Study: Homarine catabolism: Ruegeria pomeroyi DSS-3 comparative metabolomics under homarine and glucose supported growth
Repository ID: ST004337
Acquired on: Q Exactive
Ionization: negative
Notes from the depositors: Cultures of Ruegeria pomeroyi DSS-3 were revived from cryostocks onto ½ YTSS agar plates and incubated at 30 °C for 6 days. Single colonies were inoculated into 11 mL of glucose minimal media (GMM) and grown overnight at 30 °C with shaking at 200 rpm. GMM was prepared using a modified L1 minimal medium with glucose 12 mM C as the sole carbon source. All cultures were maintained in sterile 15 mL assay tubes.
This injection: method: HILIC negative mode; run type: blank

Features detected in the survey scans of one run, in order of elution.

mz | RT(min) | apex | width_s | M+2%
80.0242 | 24.00 | 8.2e4 | 23 | -
101.9820 | 24.00 | 7.5e4 | 8 | -
115.0290 | 24.02 | 1.2e5 | 49 | -
246.0995 | 24.02 | 1.1e5 | 43 | -
123.9821 | 24.02 | 6.0e4 | 14 | -
75.0188 | 24.04 | 7.6e4 | 34 | -
145.0244 | 24.04 | 6.7e4 | 11 | -
239.0783 | 24.04 | 6.4e4 | 17 | -
139.0615 | 24.05 | 1.0e5 | 43 | -
117.0293 | 24.05 | 1.0e5 | 7 | -
215.0569 | 24.07 | 1.1e5 | 17 | -
188.9537 | 24.07 | 8.9e4 | 18 | -
155.0565 | 24.07 | 6.4e4 | 15 | -
131.0087 | 24.07 | 4.2e4 | 7 | -
106.0160 | 24.08 | 1.2e5 | 25 | -
204.0522 | 24.08 | 8.4e4 | 62 | -
152.0343 | 24.08 | 8.3e4 | 36 | -
278.0895 | 24.08 | 6.6e4 | 5 | -
186.0666 | 24.08 | 5.7e4 | 10 | -
125.0458 | 24.08 | 5.4e4 | 10 | -
228.0696 | 24.08 | 5.1e4 | 9 | -
115.9977 | 24.08 | 5.0e4 | 8 | -
90.0184 | 24.10 | 1.4e5 | 9 | -
88.9868 | 24.10 | 9.4e4 | 7 | -
84.0272 | 24.11 | 3.5e5 | 80 | -
71.0126 | 24.11 | 2.3e5 | 39 | -
162.0412 | 24.11 | 8.8e4 | 18 | -
141.0489 | 24.11 | 7.2e4 | 43 | -
95.0602 | 24.13 | 8.9e4 | 52 | -
195.0881 | 24.13 | 8.5e4 | 22 | -
227.0572 | 24.13 | 6.4e4 | 18 | -
68.0241 | 24.13 | 5.9e4 | 7 | -
85.0395 | 24.14 | 3.1e5 | 42 | -
166.0535 | 24.14 | 7.6e4 | 15 | -
123.9361 | 24.14 | 4.7e4 | 11 | -
114.0548 | 24.16 | 6.7e4 | 12 | -
143.0354 | 24.18 | 9.9e4 | 17 | -
161.0348 | 24.18 | 9.3e4 | 24 | -
115.0025 | 24.18 | 8.7e4 | 56 | -
137.0709 | 24.18 | 7.9e4 | 5 | -
224.0671 | 24.18 | 7.5e4 | 12 | -
100.0221 | 24.18 | 6.8e4 | 9 | -
85.9985 | 24.18 | 6.4e4 | 10 | -
152.0092 | 24.18 | 5.7e4 | 10 | -
306.0844 | 24.18 | 4.7e4 | 5 | -
222.0629 | 24.19 | 8.9e4 | 25 | -
234.0994 | 24.19 | 7.8e4 | 18 | -
194.0677 | 24.19 | 7.2e4 | 25 | -
119.0477 | 24.19 | 6.6e4 | 24 | -
124.0223 | 24.19 | 5.7e4 | 9 | -
127.0389 | 24.19 | 4.9e4 | 9 | -
81.0082 | 24.21 | 8.3e4 | 31 | -
124.0267 | 24.21 | 6.1e4 | 5 | -
113.0233 | 24.21 | 5.6e4 | 16 | -
185.0563 | 24.23 | 1.1e5 | 16 | -
75.9934 | 24.23 | 9.3e4 | 12 | -
78.9578 | 24.26 | 9.1e4 | 13 | -
222.9146 | 24.26 | 8.8e4 | 35 | -
211.0831 | 24.26 | 7.4e4 | 22 | -
135.0427 | 24.26 | 6.5e4 | 22 | -
204.0772 | 24.26 | 6.4e4 | 12 | -
146.0460 | 24.26 | 6.2e4 | 6 | -
103.0289 | 24.27 | 8.6e4 | 56 | -
229.0729 | 24.27 | 6.6e4 | 16 | -
283.0687 | 24.27 | 6.2e4 | 7 | -
156.0293 | 24.30 | 9.1e4 | 11 | -
171.1381 | 24.30 | 6.7e4 | 14 | -
247.0834 | 24.30 | 5.8e4 | 7 | -
226.0474 | 24.30 | 5.4e4 | 6 | -
61.0024 | 24.32 | 1.5e5 | 15 | -
262.0945 | 24.32 | 9.0e4 | 25 | -
63.9994 | 24.32 | 7.4e4 | 12 | -
68.0241 | 24.32 | 7.4e4 | 12 | -
152.0821 | 24.32 | 7.1e4 | 7 | -
75.9934 | 24.32 | 6.6e4 | 6 | -
165.0297 | 24.33 | 1.9e5 | 59 | -
121.0284 | 24.33 | 1.3e5 | 23 | -
237.0627 | 24.33 | 9.0e4 | 79 | -
226.8137 | 24.33 | 7.4e4 | 19 | -
82.0479 | 24.33 | 6.8e4 | 8 | -
202.0617 | 24.33 | 6.4e4 | 6 | -
169.0440 | 24.33 | 5.2e4 | 5 | -
227.0779 | 24.35 | 5.6e4 | 8 | -
194.0565 | 24.37 | 3.2e5 | 69 | -
106.0160 | 24.37 | 1.7e5 | 12 | -
166.0535 | 24.37 | 7.6e4 | 6 | -
264.0739 | 24.37 | 6.3e4 | 11 | -
143.0704 | 24.37 | 5.9e4 | 10 | -
122.9665 | 24.37 | 4.3e4 | 8 | -
248.0788 | 24.38 | 1.1e5 | 28 | -
156.9075 | 24.38 | 7.1e4 | 41 | -
79.0164 | 24.38 | 6.9e4 | 12 | -
226.0729 | 24.38 | 6.1e4 | 8 | -
131.0087 | 24.38 | 6.1e4 | 8 | -
193.0360 | 24.40 | 9.4e4 | 15 | -
123.9368 | 24.40 | 5.0e4 | 11 | -
214.0819 | 24.41 | 9.7e4 | 8 | -
98.0428 | 24.41 | 8.5e4 | 18 | -
216.0523 | 24.41 | 6.1e4 | 36 | -
123.9826 | 24.41 | 5.3e4 | 19 | -
129.0658 | 24.43 | 6.5e4 | 6 | -
234.0994 | 24.43 | 6.2e4 | 6 | -
114.0548 | 24.43 | 4.7e4 | 6 | -
151.0615 | 24.44 | 2.9e5 | 89 | -
115.0501 | 24.44 | 2.9e5 | 59 | -
112.0141 | 24.44 | 2.7e5 | 43 | -
209.0675 | 24.44 | 2.3e5 | 51 | -
137.0539 | 24.44 | 2.2e5 | 14 | -
99.0268 | 24.44 | 2.1e5 | 8 | -
90.0184 | 24.44 | 2.0e5 | 26 | -
162.0776 | 24.44 | 9.4e4 | 34 | -
179.0647 | 24.44 | 8.0e4 | 15 | -
68.9970 | 24.44 | 7.8e4 | 16 | -
223.0470 | 24.44 | 6.1e4 | 11 | -
167.0454 | 24.46 | 3.4e5 | 63 | -
153.0408 | 24.46 | 1.3e5 | 47 | -
126.0661 | 24.46 | 9.0e4 | 76 | -
141.0489 | 24.46 | 8.7e4 | 12 | -
175.0253 | 24.46 | 8.5e4 | 40 | -
130.0499 | 24.46 | 7.2e4 | 14 | -
132.0193 | 24.47 | 2.7e5 | 86 | -
104.0242 | 24.47 | 2.6e5 | 91 | -
164.0569 | 24.47 | 8.1e4 | 28 | -
242.0681 | 24.47 | 7.1e4 | 16 | -
208.0359 | 24.47 | 6.9e4 | 13 | -
169.0359 | 24.47 | 6.8e4 | 10 | -
292.0692 | 24.47 | 4.8e4 | 9 | -
106.0160 | 24.49 | 1.4e5 | 12 | -
80.0129 | 24.49 | 1.4e5 | 50 | -
151.0696 | 24.49 | 7.9e4 | 40 | -
145.0397 | 24.49 | 7.8e4 | 59 | -
278.0896 | 24.49 | 6.9e4 | 5 | -
155.0565 | 24.49 | 6.4e4 | 10 | -
125.0458 | 24.49 | 6.1e4 | 7 | -
211.0468 | 24.49 | 5.8e4 | 8 | -
89.0232 | 24.50 | 1.7e5 | 53 | -
64.0054 | 24.50 | 1.2e5 | 12 | -
127.9978 | 24.50 | 8.9e4 | 22 | -
140.0536 | 24.50 | 8.6e4 | 41 | -
184.0621 | 24.50 | 8.0e4 | 14 | -
123.0076 | 24.50 | 7.6e4 | 26 | -
137.0710 | 24.50 | 7.0e4 | 10 | -
162.0411 | 24.50 | 6.7e4 | 12 | -
103.0388 | 24.50 | 6.6e4 | 6 | -
226.0477 | 24.50 | 5.5e4 | 7 | -
144.0292 | 24.52 | 2.7e5 | 45 | -
220.0836 | 24.52 | 1.3e5 | 17 | -
214.0799 | 24.52 | 8.8e4 | 27 | -
259.0949 | 24.52 | 5.5e4 | 21 | -
155.0089 | 24.54 | 8.6e4 | 10 | -
283.2643 | 24.54 | 7.9e4 | 10 | -
75.9934 | 24.54 | 7.4e4 | 8 | -
197.0563 | 24.54 | 6.5e4 | 8 | -
276.0737 | 24.54 | 5.9e4 | 9 | -
173.0560 | 24.55 | 1.0e5 | 25 | -
195.0881 | 24.55 | 9.3e4 | 16 | -
250.0945 | 24.55 | 7.7e4 | 15 | -
154.9589 | 24.55 | 6.5e4 | 5 | -
251.0784 | 24.55 | 5.9e4 | 5 | -
185.0822 | 24.55 | 5.3e4 | 9 | -
107.0603 | 24.55 | 5.0e4 | 7 | -
80.0129 | 24.58 | 1.2e5 | 10 | -
157.0113 | 24.58 | 7.2e4 | 13 | -
163.0698 | 24.58 | 5.7e4 | 13 | -
70.0286 | 24.62 | 7.7e4 | 7 | -
114.0297 | 24.63 | 1.1e5 | 28 | -
166.0535 | 24.63 | 8.5e4 | 25 | -
73.0395 | 24.63 | 7.5e4 | 18 | -
66.0336 | 24.63 | 6.6e4 | 15 | -
214.0813 | 24.65 | 1.2e5 | 8 | -
122.0712 | 24.65 | 7.6e4 | 13 | -
226.8158 | 24.65 | 7.4e4 | 20 | -
172.0355 | 24.65 | 6.7e4 | 23 | -
102.0548 | 24.66 | 1.8e5 | 73 | -
200.0573 | 24.66 | 1.2e5 | 44 | -
226.8127 | 24.66 | 9.8e4 | 10 | -
80.0241 | 24.66 | 9.5e4 | 31 | -
204.0773 | 24.66 | 8.4e4 | 6 | -
195.0405 | 24.66 | 7.1e4 | 7 | -
123.9395 | 24.66 | 5.6e4 | 5 | -
156.0405 | 24.68 | 3.4e5 | 60 | -
177.0410 | 24.68 | 3.1e5 | 86 | -
89.0133 | 24.68 | 3.1e5 | 72 | -
167.0566 | 24.68 | 2.7e5 | 46 | -
117.0197 | 24.68 | 2.1e5 | 20 | -
124.0393 | 24.68 | 1.8e5 | 61 | -
166.0250 | 24.68 | 1.7e5 | 65 | -
106.0161 | 24.68 | 1.6e5 | 7 | -
128.0091 | 24.68 | 1.5e5 | 26 | -
174.0301 | 24.68 | 1.1e5 | 52 | -
153.0490 | 24.68 | 9.9e4 | 64 | -
115.0025 | 24.68 | 9.7e4 | 24 | -
266.0894 | 24.68 | 8.2e4 | 12 | -
155.0565 | 24.68 | 7.7e4 | 13 | -
204.0410 | 24.68 | 7.7e4 | 13 | -
231.0885 | 24.68 | 6.8e4 | 19 | -
229.0729 | 24.68 | 5.9e4 | 8 | -
211.0469 | 24.68 | 5.8e4 | 9 | -
147.0302 | 24.69 | 3.1e5 | 89 | -
123.0300 | 24.69 | 2.5e5 | 54 | -
88.0391 | 24.69 | 1.1e5 | 27 | -
61.0033 | 24.69 | 1.0e5 | 19 | -
260.0789 | 24.69 | 9.8e4 | 29 | -
61.0165 | 24.71 | 1.3e5 | 8 | -
151.0696 | 24.71 | 9.8e4 | 10 | -
121.0284 | 24.72 | 1.6e5 | 14 | -
132.0291 | 24.72 | 1.4e5 | 8 | -
154.0249 | 24.74 | 2.6e5 | 60 | -
142.0612 | 24.74 | 1.4e5 | 76 | -
156.0294 | 24.74 | 8.9e4 | 15 | -
274.0946 | 24.74 | 7.1e4 | 7 | -
161.0824 | 24.74 | 6.1e4 | 10 | -
134.0236 | 24.74 | 5.5e4 | 8 | -
78.9177 | 24.74 | 5.3e4 | 10 | -
169.0610 | 24.75 | 1.8e5 | 55 | -
96.0442 | 24.75 | 1.1e5 | 44 | -
130.0499 | 24.75 | 9.0e4 | 8 | -
114.0549 | 24.75 | 8.6e4 | 14 | -
195.0882 | 24.75 | 7.6e4 | 8 | -
195.0518 | 24.77 | 1.7e5 | 61 | -
239.0783 | 24.77 | 9.1e4 | 25 | -
113.0233 | 24.77 | 7.4e4 | 10 | -
264.0739 | 24.77 | 7.1e4 | 8 | -
162.0493 | 24.77 | 6.6e4 | 16 | -
99.0439 | 24.79 | 6.0e4 | 7 | -
69.0163 | 24.80 | 3.0e5 | 59 | -
99.0075 | 24.80 | 1.6e5 | 42 | -
151.0252 | 24.80 | 1.6e5 | 58 | -
131.0452 | 24.80 | 1.6e5 | 28 | -
124.0029 | 24.80 | 1.3e5 | 17 | -
225.0625 | 24.80 | 9.9e4 | 66 | -
172.9695 | 24.80 | 9.6e4 | 13 | -
126.0661 | 24.80 | 8.5e4 | 16 | -
115.9977 | 24.80 | 6.4e4 | 16 | -
221.1041 | 24.80 | 5.4e4 | 6 | -
80.0129 | 24.82 | 2.0e5 | 8 | -
159.0303 | 24.82 | 1.9e5 | 89 | -
283.2643 | 24.82 | 6.6e4 | 8 | -
159.0402 | 24.83 | 1.7e5 | 20 | -
145.0397 | 24.83 | 8.7e4 | 15 | -
125.0538 | 24.83 | 7.7e4 | 18 | -
197.0564 | 24.83 | 7.0e4 | 7 | -
61.0008 | 24.85 | 2.8e5 | 25 | -
196.0722 | 24.85 | 1.8e5 | 59 | -
124.0267 | 24.85 | 9.5e4 | 16 | -
144.0404 | 24.85 | 7.3e4 | 22 | -
125.0458 | 24.85 | 6.3e4 | 6 | -
76.9901 | 24.85 | 5.9e4 | 7 | -
96.0191 | 24.86 | 2.7e5 | 62 | -
142.0248 | 24.86 | 2.0e5 | 42 | -
306.0844 | 24.86 | 9.6e4 | 11 | -
79.0164 | 24.86 | 6.8e4 | 12 | -
144.0193 | 24.88 | 1.1e5 | 78 | -
140.9646 | 24.88 | 9.0e4 | 13 | -
73.0395 | 24.88 | 8.5e4 | 13 | -
249.0631 | 24.88 | 7.4e4 | 6 | -
290.0894 | 24.88 | 5.7e4 | 12 | -
79.0289 | 24.89 | 2.7e5 | 71 | -
93.0275 | 24.89 | 1.3e5 | 66 | -
161.0349 | 24.89 | 8.6e4 | 7 | -
250.0945 | 24.91 | 9.4e4 | 11 | -
239.0783 | 24.91 | 7.0e4 | 4 | -
276.0735 | 24.91 | 6.0e4 | 7 | -
118.0499 | 24.91 | 5.6e4 | 9 | -
198.0514 | 24.92 | 1.7e5 | 8 | -
180.0407 | 24.94 | 3.6e5 | 71 | -
162.0300 | 24.94 | 3.3e5 | 78 | -
66.0166 | 24.94 | 1.3e5 | 8 | -
147.0190 | 24.94 | 1.1e5 | 62 | -
283.0683 | 24.94 | 6.6e4 | 8 | -
121.0032 | 24.96 | 1.9e5 | 38 | -
